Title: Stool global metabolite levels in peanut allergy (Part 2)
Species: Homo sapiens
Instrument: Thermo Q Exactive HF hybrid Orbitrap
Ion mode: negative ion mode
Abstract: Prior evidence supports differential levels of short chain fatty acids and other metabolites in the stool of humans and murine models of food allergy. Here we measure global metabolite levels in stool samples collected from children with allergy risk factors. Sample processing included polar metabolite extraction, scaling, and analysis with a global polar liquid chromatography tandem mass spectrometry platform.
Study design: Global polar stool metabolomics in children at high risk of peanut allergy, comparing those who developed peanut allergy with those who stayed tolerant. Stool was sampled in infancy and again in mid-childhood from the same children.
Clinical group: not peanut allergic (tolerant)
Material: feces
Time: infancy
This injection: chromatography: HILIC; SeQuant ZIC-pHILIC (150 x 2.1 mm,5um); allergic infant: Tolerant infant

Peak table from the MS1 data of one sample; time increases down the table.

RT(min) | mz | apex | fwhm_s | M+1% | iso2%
3.36 | 200.0923 | 4.7e4 | 11 | - | -
3.36 | 357.1917 | 3.7e4 | 15 | - | -
3.39 | 783.5773 | 2.3e5 | 9 | 53 | -
3.39 | 224.0614 | 2.3e5 | 11 | - | -
3.39 | 375.1449 | 2.3e5 | 17 | - | -
3.39 | 437.2906 | 2.1e5 | 13 | - | -
3.39 | 269.1758 | 2.1e5 | 19 | - | -
3.39 | 213.0554 | 1.9e5 | 12 | - | -
3.39 | 247.0826 | 1.5e5 | 18 | - | -
3.39 | 247.0726 | 1.4e5 | 11 | - | -
3.39 | 211.0974 | 1.0e5 | 15 | - | -
3.39 | 591.3196 | 1.0e5 | 8 | - | -
3.39 | 233.1468 | 9.8e4 | 26 | - | -
3.39 | 101.0600 | 8.8e4 | 9 | - | -
3.39 | 379.2133 | 7.1e4 | 9 | - | -
3.39 | 317.2122 | 6.5e4 | 6 | - | -
3.39 | 409.2228 | 6.4e4 | 17 | - | -
3.39 | 282.0767 | 5.7e4 | 12 | - | -
3.39 | 331.1300 | 5.6e4 | 8 | - | -
3.39 | 91.0391 | 5.2e4 | 16 | - | -
3.39 | 109.0286 | 4.9e4 | 9 | - | -
3.42 | 487.3424 | 2.3e5 | 11 | 48 | -
3.42 | 194.9883 | 1.6e5 | 8 | - | -
3.42 | 255.1238 | 1.2e5 | 25 | - | -
3.42 | 463.3064 | 1.0e5 | 17 | - | -
3.42 | 352.1544 | 9.6e4 | 14 | - | -
3.42 | 195.0658 | 8.1e4 | 16 | - | -
3.42 | 287.0925 | 7.5e4 | 18 | - | -
3.42 | 195.1021 | 7.3e4 | 17 | - | -
3.42 | 317.1142 | 7.2e4 | 22 | - | -
3.42 | 334.1772 | 6.8e4 | 7 | - | -
3.42 | 271.1280 | 6.3e4 | 11 | - | -
3.42 | 360.1084 | 6.0e4 | 7 | - | -
3.42 | 151.0392 | 5.3e4 | 9 | - | -
3.44 | 87.0441 | 1.6e5 | 26 | - | -
3.44 | 262.6202 | 1.6e5 | 14 | - | -
3.44 | 227.5811 | 1.1e5 | 9 | - | -
3.44 | 255.1139 | 1.1e5 | 14 | - | -
3.44 | 249.6122 | 1.0e5 | 16 | - | -
3.44 | 305.1246 | 1.0e5 | 11 | - | -
3.44 | 377.2692 | 1.0e5 | 14 | - | -
3.44 | 267.1602 | 9.8e4 | 17 | - | -
3.44 | 227.0712 | 9.4e4 | 19 | - | -
3.44 | 466.3252 | 9.0e4 | 11 | - | -
3.44 | 181.0869 | 8.5e4 | 7 | - | -
3.44 | 451.3058 | 7.1e4 | 8 | - | -
3.44 | 219.1308 | 7.1e4 | 14 | - | -
3.44 | 265.1445 | 6.1e4 | 16 | - | -
3.44 | 369.2127 | 5.3e4 | 7 | - | -
3.44 | 299.1866 | 5.2e4 | 26 | - | -
3.44 | 222.1094 | 5.1e4 | 9 | - | -
3.47 | 391.1422 | 2.0e5 | 20 | - | -
3.47 | 435.3114 | 1.7e5 | 16 | - | -
3.47 | 187.1333 | 1.4e5 | 7 | - | -
3.47 | 246.1548 | 1.3e5 | 15 | - | -
3.47 | 295.6572 | 1.3e5 | 11 | - | -
3.47 | 143.0763 | 1.3e5 | 5 | - | -
3.47 | 301.2018 | 1.3e5 | 8 | - | -
3.47 | 257.1506 | 1.1e5 | 10 | - | -
3.47 | 221.6035 | 1.0e5 | 8 | - | -
3.47 | 175.0971 | 9.8e4 | 8 | - | -
3.47 | 349.2384 | 8.7e4 | 12 | - | -
3.47 | 449.2903 | 7.8e4 | 13 | - | -
3.47 | 145.0863 | 7.5e4 | 7 | - | -
3.50 | 257.1394 | 1.8e5 | 8 | - | -
3.50 | 314.2087 | 1.5e5 | 10 | - | -
3.50 | 116.0706 | 1.4e5 | 17 | - | -
3.50 | 245.1388 | 1.1e5 | 24 | - | -
3.50 | 412.1874 | 1.0e5 | 9 | - | -
3.50 | 567.3147 | 9.6e4 | 8 | - | -
3.53 | 813.5510 | 2.2e5 | 5 | - | -
3.53 | 220.1385 | 2.1e5 | 7 | - | -
3.53 | 209.0810 | 1.9e5 | 7 | - | -
3.53 | 203.1287 | 1.7e5 | 9 | - | -
3.53 | 301.1194 | 9.9e4 | 10 | - | -
3.53 | 198.0802 | 9.5e4 | 5 | - | -
3.53 | 96.2260 | 7.7e4 | 12 | - | -
3.53 | 96.9579 | 7.5e4 | 19 | - | -
3.53 | 295.1117 | 7.1e4 | 10 | - | -
3.53 | 439.2697 | 7.0e4 | 12 | - | -
3.53 | 77.9432 | 6.6e4 | 16 | - | -
3.56 | 481.3167 | 2.4e5 | 13 | - | -
3.56 | 381.2280 | 2.3e5 | 9 | - | -
3.56 | 359.2076 | 2.1e5 | 9 | - | -
3.56 | 269.1393 | 2.0e5 | 9 | - | -
3.56 | 253.1438 | 1.9e5 | 5 | - | -
3.56 | 241.1441 | 1.4e5 | 22 | - | -
3.56 | 96.2297 | 1.2e5 | 11 | - | -
3.56 | 121.7896 | 1.1e5 | 16 | - | -
3.56 | 184.4872 | 1.1e5 | 15 | - | -
3.56 | 86.3675 | 1.0e5 | 13 | - | -
3.56 | 373.1288 | 1.0e5 | 24 | - | -
3.56 | 251.1117 | 1.0e5 | 7 | - | -
3.56 | 77.9464 | 1.0e5 | 13 | - | -
3.56 | 358.0932 | 9.6e4 | 7 | - | -
3.56 | 70.6987 | 8.8e4 | 11 | - | -
3.56 | 77.7729 | 8.7e4 | 19 | - | -
3.56 | 107.8827 | 8.6e4 | 21 | - | -
3.56 | 159.0718 | 7.4e4 | 15 | - | -
3.56 | 77.7615 | 7.2e4 | 17 | - | -
3.56 | 243.1595 | 7.1e4 | 9 | - | -
3.56 | 411.2388 | 6.6e4 | 20 | - | -
3.56 | 138.5709 | 6.3e4 | 17 | - | -
3.56 | 70.7015 | 5.5e4 | 16 | - | -
3.59 | 324.0876 | 2.3e5 | 19 | - | -
3.59 | 113.2478 | 2.2e5 | 7 | - | -
3.59 | 112.7223 | 2.0e5 | 11 | - | -
3.59 | 199.0968 | 2.0e5 | 10 | - | -
3.59 | 184.0973 | 1.9e5 | 6 | - | -
3.59 | 107.8860 | 8.3e4 | 13 | - | -
3.59 | 96.2324 | 8.2e4 | 13 | - | -
3.59 | 429.2620 | 7.8e4 | 10 | - | -
3.59 | 77.9446 | 7.8e4 | 21 | - | -
3.59 | 283.0641 | 7.4e4 | 13 | - | -
3.59 | 77.9470 | 6.6e4 | 10 | - | -
3.59 | 86.3690 | 6.5e4 | 11 | - | -
3.59 | 77.7956 | 6.3e4 | 17 | - | -
3.59 | 217.1079 | 6.0e4 | 23 | - | -
3.59 | 319.1300 | 5.9e4 | 13 | - | -
3.59 | 335.2227 | 5.3e4 | 17 | - | -
3.59 | 86.3655 | 5.3e4 | 21 | - | -
3.62 | 222.0911 | 2.1e5 | 9 | - | -
3.62 | 491.2626 | 1.7e5 | 7 | - | -
3.62 | 202.1077 | 1.6e5 | 10 | - | -
3.62 | 138.0553 | 1.4e5 | 10 | - | -
3.62 | 107.8841 | 9.9e4 | 18 | - | -
3.62 | 485.2215 | 8.3e4 | 15 | - | -
3.62 | 243.1341 | 7.4e4 | 12 | - | -
3.62 | 96.2282 | 7.2e4 | 13 | - | -
3.65 | 68.9844 | 2.5e5 | 11 | - | -
3.65 | 69.0052 | 2.1e5 | 13 | - | -
3.65 | 221.9896 | 2.0e5 | 13 | - | -
3.65 | 242.6081 | 2.0e5 | 16 | - | -
3.65 | 130.0864 | 1.5e5 | 22 | - | -
3.65 | 202.0286 | 1.2e5 | 11 | - | -
3.65 | 77.8293 | 6.1e4 | 19 | - | -
3.65 | 77.7502 | 4.8e4 | 14 | - | -
3.68 | 173.1005 | 2.4e5 | 28 | - | -
3.68 | 300.0877 | 1.7e5 | 22 | - | -
3.68 | 129.0800 | 1.4e5 | 12 | - | -
3.68 | 144.0446 | 1.3e5 | 8 | - | -
3.68 | 467.3376 | 1.2e5 | 16 | - | -
3.68 | 392.1201 | 1.2e5 | 13 | - | -
3.68 | 517.3166 | 1.2e5 | 14 | - | -
3.68 | 126.7360 | 7.9e4 | 9 | - | -
3.70 | 293.1506 | 2.2e5 | 30 | - | -
3.70 | 106.0402 | 9.3e4 | 16 | - | -
3.70 | 558.1827 | 4.4e4 | 15 | - | -
3.73 | 93.0335 | 2.3e5 | 9 | - | -
3.73 | 77.9409 | 5.0e4 | 8 | - | -
3.75 | 90.0266 | 4.0e4 | 11 | - | -
3.77 | 362.1455 | 2.1e5 | 44 | 16 | -
3.77 | 137.0601 | 2.0e5 | 11 | - | -
3.77 | 157.1226 | 1.8e5 | 12 | - | -
3.77 | 187.0607 | 1.5e5 | 36 | - | -
3.77 | 316.1875 | 1.1e5 | 28 | - | -
3.77 | 133.0747 | 9.9e4 | 8 | - | -
3.77 | 226.1163 | 4.1e4 | 5 | - | -
3.77 | 256.2361 | 3.6e4 | 15 | - | -
3.77 | 693.2029 | 3.4e4 | 11 | - | -
3.80 | 116.0707 | 1.2e5 | 11 | - | -
3.80 | 127.4161 | 1.0e5 | 27 | - | -
3.80 | 115.0391 | 9.8e4 | 8 | - | -
3.80 | 365.2327 | 8.5e4 | 20 | - | -
3.80 | 91.0386 | 6.7e4 | 10 | - | -
3.80 | 96.2226 | 6.5e4 | 8 | - | -
3.80 | 86.3613 | 5.6e4 | 11 | - | -
3.80 | 271.1551 | 3.5e4 | 12 | - | -
3.82 | 126.7362 | 1.0e5 | 15 | - | -
3.82 | 247.1120 | 6.5e4 | 15 | - | -
3.82 | 161.0447 | 6.1e4 | 7 | - | -
3.84 | 171.1131 | 2.1e5 | 14 | - | -
3.84 | 123.0443 | 1.0e5 | 9 | - | -
3.84 | 80.0106 | 8.6e4 | 77 | - | -
3.84 | 488.2404 | 7.1e4 | 16 | - | -
3.84 | 119.0493 | 6.8e4 | 9 | - | -
3.84 | 235.1697 | 6.6e4 | 7 | - | -
3.84 | 307.1036 | 6.4e4 | 43 | - | -
3.84 | 123.9010 | 6.0e4 | 26 | - | -
3.84 | 147.0442 | 5.8e4 | 17 | - | -
3.84 | 325.0913 | 5.7e4 | 7 | - | -
3.84 | 366.1017 | 5.6e4 | 11 | - | -
3.86 | 151.0394 | 2.1e5 | 27 | - | -
3.86 | 125.0600 | 1.6e5 | 16 | - | -
3.86 | 130.0865 | 1.5e5 | 9 | - | -
3.86 | 96.9688 | 9.0e4 | 8 | - | -
3.86 | 98.0236 | 6.4e4 | 26 | - | -
3.86 | 235.0606 | 5.5e4 | 18 | - | -
3.86 | 70.6937 | 4.6e4 | 11 | - | -
3.89 | 101.0777 | 1.2e5 | 11 | - | -
3.89 | 231.0658 | 1.1e5 | 20 | - | -
3.89 | 159.1019 | 1.0e5 | 21 | - | -
3.89 | 346.0209 | 8.3e4 | 25 | - | -
3.89 | 162.0553 | 5.5e4 | 14 | - | -
3.89 | 143.0704 | 5.0e4 | 12 | - | -
3.89 | 208.0608 | 4.0e4 | 11 | - | -
3.91 | 321.1455 | 1.2e5 | 28 | - | -
3.91 | 244.1123 | 8.9e4 | 35 | - | -
3.91 | 136.0395 | 8.9e4 | 7 | - | -
3.91 | 165.0930 | 8.3e4 | 16 | - | -
3.91 | 111.0190 | 7.7e4 | 15 | - | -
3.91 | 165.0189 | 7.3e4 | 35 | - | -
3.91 | 192.0661 | 7.0e4 | 22 | - | -
3.91 | 165.0178 | 7.0e4 | 24 | - | -
3.91 | 147.0445 | 6.9e4 | 20 | - | -
3.91 | 350.1610 | 6.1e4 | 20 | - | -
3.91 | 108.0444 | 6.0e4 | 8 | - | -
3.91 | 117.0184 | 4.9e4 | 10 | - | -
3.91 | 367.1247 | 4.4e4 | 7 | - | -
3.91 | 181.0866 | 4.0e4 | 8 | - | -
3.91 | 281.0664 | 4.0e4 | 7 | - | -
3.93 | 131.0439 | 2.0e5 | 15 | - | -
3.93 | 130.0865 | 1.5e5 | 12 | - | -
3.93 | 88.0393 | 8.5e4 | 34 | - | -
3.93 | 211.0606 | 6.1e4 | 15 | - | -
3.93 | 90.9701 | 5.9e4 | 12 | - | -
3.93 | 128.0531 | 4.9e4 | 18 | - | -
3.93 | 173.0815 | 4.3e4 | 19 | - | -
3.93 | 107.0492 | 4.3e4 | 14 | - | -
3.93 | 245.0962 | 4.0e4 | 12 | - | -
3.96 | 233.0664 | 7.3e4 | 10 | - | -
3.96 | 233.1544 | 5.4e4 | 84 | - | -
3.96 | 92.0205 | 5.2e4 | 16 | - | -
3.96 | 132.0559 | 4.0e4 | 12 | - | -
3.96 | 116.0789 | 3.9e4 | 7 | - | -
3.98 | 453.3223 | 7.4e4 | 18 | - | -
3.98 | 96.9687 | 6.8e4 | 13 | - | -
3.98 | 147.0656 | 4.8e4 | 10 | - | -
3.98 | 114.0549 | 4.8e4 | 15 | - | -
3.98 | 184.0609 | 4.6e4 | 14 | - | -
3.98 | 455.1401 | 4.1e4 | 6 | - | -
3.98 | 133.0759 | 4.1e4 | 11 | - | -
4.00 | 305.1028 | 2.1e5 | 24 | 30 | -
4.00 | 166.0537 | 2.0e5 | 6 | - | -
4.00 | 172.9906 | 1.0e5 | 9 | - | -
4.00 | 157.0864 | 1.0e5 | 22 | - | -
4.00 | 165.0936 | 7.4e4 | 18 | - | -
4.00 | 109.0398 | 6.6e4 | 10 | - | -
4.00 | 92.0244 | 6.5e4 | 10 | - | -
4.00 | 122.9667 | 5.4e4 | 34 | - | -
4.00 | 95.9791 | 4.7e4 | 14 | - | -
4.00 | 103.9978 | 4.6e4 | 24 | - | -
4.00 | 203.0557 | 4.5e4 | 29 | - | -
4.00 | 302.1511 | 3.9e4 | 13 | - | -
4.00 | 284.2675 | 3.8e4 | 20 | - | -
4.03 | 125.0600 | 2.2e5 | 17 | - | -
4.03 | 172.1099 | 1.5e5 | 20 | - | -
4.03 | 277.0927 | 1.3e5 | 32 | - | -
4.03 | 171.0658 | 7.3e4 | 35 | - | -
4.03 | 199.0608 | 7.1e4 | 34 | - | -
4.03 | 192.0666 | 6.8e4 | 10 | - | -
4.03 | 74.9896 | 5.8e4 | 19 | - | -
4.03 | 124.0008 | 5.3e4 | 9 | - | -
4.03 | 286.1771 | 5.2e4 | 12 | - | -
4.03 | 291.1437 | 5.0e4 | 18 | - | -
4.03 | 189.0760 | 4.5e4 | 16 | - | -
4.03 | 169.0861 | 3.8e4 | 6 | - | -
4.03 | 116.9335 | 3.7e4 | 14 | - | -
4.03 | 197.0449 | 3.6e4 | 18 | - | -
4.03 | 123.9880 | 3.4e4 | 18 | - | -
4.05 | 194.0817 | 1.8e5 | 22 | - | -
4.05 | 136.0476 | 8.0e4 | 10 | - | -
4.05 | 184.0974 | 6.6e4 | 12 | - | -
4.05 | 106.0396 | 5.8e4 | 12 | - | -
4.05 | 197.0814 | 4.7e4 | 16 | - | -
4.05 | 93.0002 | 4.3e4 | 18 | - | -
4.05 | 188.9388 | 3.4e4 | 10 | - | -
4.08 | 299.0755 | 9.0e4 | 34 | - | -
4.08 | 125.0347 | 4.5e4 | 6 | - | -
4.10 | 111.0191 | 6.5e4 | 10 | - | -
4.10 | 166.9568 | 6.4e4 | 24 | - | -
4.10 | 99.0442 | 4.9e4 | 7 | - | -
4.10 | 169.0976 | 4.8e4 | 18 | - | -
4.10 | 110.0316 | 3.9e4 | 9 | - | -
4.12 | 115.0391 | 1.3e5 | 21 | - | -
4.12 | 171.1384 | 1.3e5 | 48 | - | -
4.12 | 159.1021 | 8.6e4 | 41 | - | -
4.12 | 129.0548 | 6.3e4 | 12 | - | -
4.12 | 242.0890 | 6.1e4 | 11 | - | -
4.12 | 103.0639 | 5.8e4 | 16 | - | -
4.12 | 101.0231 | 5.8e4 | 25 | - | -
4.12 | 189.0763 | 5.5e4 | 10 | - | -
4.12 | 91.0390 | 5.5e4 | 16 | - | -
4.12 | 223.0608 | 5.2e4 | 20 | - | -
4.12 | 165.0404 | 4.1e4 | 11 | - | -
4.12 | 319.0825 | 3.9e4 | 7 | - | -
4.15 | 149.0269 | 1.8e5 | 5 | - | -
4.15 | 130.0865 | 1.0e5 | 17 | - | -
4.15 | 191.0918 | 8.2e4 | 24 | - | -
4.15 | 229.5823 | 4.8e4 | 18 | - | -
4.15 | 194.0487 | 4.6e4 | 23 | - | -
4.17 | 371.0768 | 2.0e5 | 17 | 21 | -
4.17 | 188.9857 | 1.2e5 | 11 | - | -
4.17 | 114.0381 | 8.0e4 | 11 | - | -
4.17 | 101.0236 | 5.8e4 | 32 | - | -
4.17 | 87.0077 | 4.9e4 | 16 | - | -
4.17 | 75.0076 | 4.0e4 | 8 | - | -
4.17 | 157.0501 | 4.0e4 | 11 | - | -
4.17 | 303.1815 | 3.8e4 | 10 | - | -
4.17 | 93.0003 | 3.5e4 | 6 | - | -
4.19 | 148.0394 | 6.1e4 | 5 | - | -
4.19 | 92.0575 | 5.1e4 | 15 | - | -
4.19 | 96.9687 | 4.9e4 | 38 | - | -
4.19 | 122.0319 | 3.7e4 | 21 | - | -
4.19 | 340.0880 | 3.5e4 | 19 | - | -
4.19 | 117.0548 | 3.5e4 | 6 | - | -
4.22 | 188.0352 | 1.8e5 | 10 | - | -
4.22 | 115.0391 | 1.1e5 | 10 | - | -
4.22 | 98.0238 | 6.8e4 | 17 | - | -
4.22 | 147.0656 | 5.8e4 | 13 | - | -
4.22 | 235.0610 | 5.6e4 | 24 | - | -
4.22 | 90.9702 | 5.2e4 | 23 | - | -
4.22 | 83.0239 | 5.0e4 | 15 | - | -
4.22 | 132.0479 | 4.2e4 | 15 | - | -
4.22 | 89.0596 | 3.9e4 | 8 | - | -
4.24 | 143.1071 | 1.8e5 | 58 | - | -
4.24 | 204.1236 | 6.7e4 | 21 | - | -
4.24 | 246.0076 | 5.6e4 | 43 | - | -
4.24 | 227.0348 | 3.6e4 | 9 | - | -
4.26 | 143.0707 | 7.1e4 | 18 | - | -
4.26 | 199.1083 | 4.9e4 | 25 | - | -
4.26 | 291.1438 | 4.8e4 | 7 | - | -
4.26 | 145.0499 | 4.7e4 | 14 | - | -
4.26 | 103.9980 | 4.6e4 | 11 | - | -
4.26 | 100.8190 | 4.3e4 | 17 | - | -
4.26 | 129.0912 | 3.9e4 | 16 | - | -
4.26 | 159.0657 | 3.9e4 | 30 | - | -
4.26 | 230.1391 | 3.6e4 | 5 | - | -
4.28 | 157.1228 | 1.6e5 | 65 | - | -
4.28 | 113.0133 | 6.7e4 | 11 | - | -
4.28 | 111.0191 | 6.2e4 | 14 | - | -
4.28 | 146.0242 | 5.0e4 | 17 | - | -
4.28 | 295.0820 | 4.9e4 | 21 | - | -
4.28 | 167.0343 | 4.5e4 | 16 | - | -
4.28 | 185.0448 | 4.4e4 | 29 | - | -
4.28 | 93.0180 | 4.1e4 | 35 | - | -
4.28 | 209.0996 | 3.4e4 | 27 | - | -
4.30 | 180.0151 | 1.2e5 | 19 | - | -
4.30 | 367.2485 | 4.8e4 | 13 | - | -
4.30 | 203.1283 | 3.9e4 | 47 | - | -
4.33 | 196.4048 | 5.1e4 | 20 | - | -
4.33 | 303.0870 | 4.9e4 | 21 | - | -
4.33 | 227.2019 | 4.9e4 | 6 | - | -
4.33 | 113.9881 | 3.7e4 | 18 | - | -
4.34 | 116.0708 | 1.2e5 | 42 | - | -
4.34 | 209.0450 | 1.1e5 | 50 | - | -
4.34 | 236.0561 | 9.9e4 | 21 | - | -
4.34 | 261.0617 | 9.7e4 | 46 | - | -
4.34 | 157.0864 | 8.2e4 | 42 | - | -
4.34 | 235.1085 | 7.0e4 | 46 | - | -
4.34 | 166.9568 | 6.0e4 | 30 | - | -
4.34 | 147.0656 | 5.1e4 | 18 | - | -
4.34 | 150.0303 | 4.7e4 | 16 | - | -
4.34 | 162.0846 | 4.2e4 | 32 | - | -
4.34 | 103.9979 | 4.1e4 | 10 | - | -
4.37 | 180.0154 | 1.3e5 | 22 | - | -
4.37 | 192.0496 | 9.3e4 | 39 | - | -
4.37 | 171.1022 | 8.9e4 | 31 | - | -
4.37 | 115.0393 | 6.4e4 | 29 | - | -
4.37 | 125.0346 | 5.3e4 | 19 | - | -
4.37 | 259.1300 | 4.9e4 | 45 | - | -
4.37 | 99.0443 | 3.9e4 | 9 | - | -
4.37 | 95.9790 | 3.8e4 | 14 | - | -
4.37 | 167.0348 | 3.6e4 | 5 | - | -
4.39 | 162.0191 | 2.1e5 | 16 | - | -
4.39 | 106.0402 | 1.2e5 | 7 | - | -
4.39 | 89.0598 | 6.5e4 | 14 | - | -
4.39 | 219.0508 | 5.5e4 | 42 | - | -
4.39 | 101.3013 | 4.0e4 | 20 | - | -
4.41 | 191.0572 | 1.7e5 | 46 | - | -
4.41 | 353.1086 | 4.9e4 | 30 | - | -
4.41 | 216.1429 | 4.6e4 | 14 | 23 | -
4.41 | 141.0189 | 4.6e4 | 12 | - | -
4.41 | 154.9978 | 3.7e4 | 21 | - | -
4.41 | 321.0823 | 3.4e4 | 12 | - | -
4.43 | 148.0398 | 1.4e5 | 21 | - | -
4.43 | 129.0549 | 5.4e4 | 16 | - | -
4.43 | 91.0390 | 4.6e4 | 13 | - | -
4.43 | 190.1009 | 4.2e4 | 36 | - | -
4.43 | 157.0135 | 4.2e4 | 17 | - | -
4.43 | 121.0523 | 4.2e4 | 26 | - | -
4.43 | 92.0576 | 3.9e4 | 18 | - | -
4.43 | 109.0398 | 3.6e4 | 8 | - | -
4.48 | 162.9022 | 1.4e5 | 13 | - | -
4.48 | 125.0347 | 1.0e5 | 11 | - | -
4.48 | 143.0708 | 5.6e4 | 19 | - | -
4.48 | 204.1240 | 4.5e4 | 8 | - | -
4.48 | 95.9790 | 4.4e4 | 29 | - | -
4.48 | 122.9669 | 4.3e4 | 12 | - | -
4.48 | 151.0230 | 4.3e4 | 26 | - | -
4.48 | 191.0922 | 3.7e4 | 12 | - | -
4.50 | 115.0756 | 1.6e5 | 33 | - | -
4.50 | 189.0397 | 4.7e4 | 12 | - | -
4.50 | 222.5925 | 4.7e4 | 16 | - | -
4.52 | 175.0607 | 1.3e5 | 32 | - | -
4.52 | 164.8993 | 8.1e4 | 13 | - | -
4.52 | 159.0850 | 7.4e4 | 20 | - | -
4.52 | 525.1459 | 4.9e4 | 33 | - | -
4.52 | 133.0861 | 4.0e4 | 22 | - | -
4.52 | 157.0501 | 4.0e4 | 21 | - | -
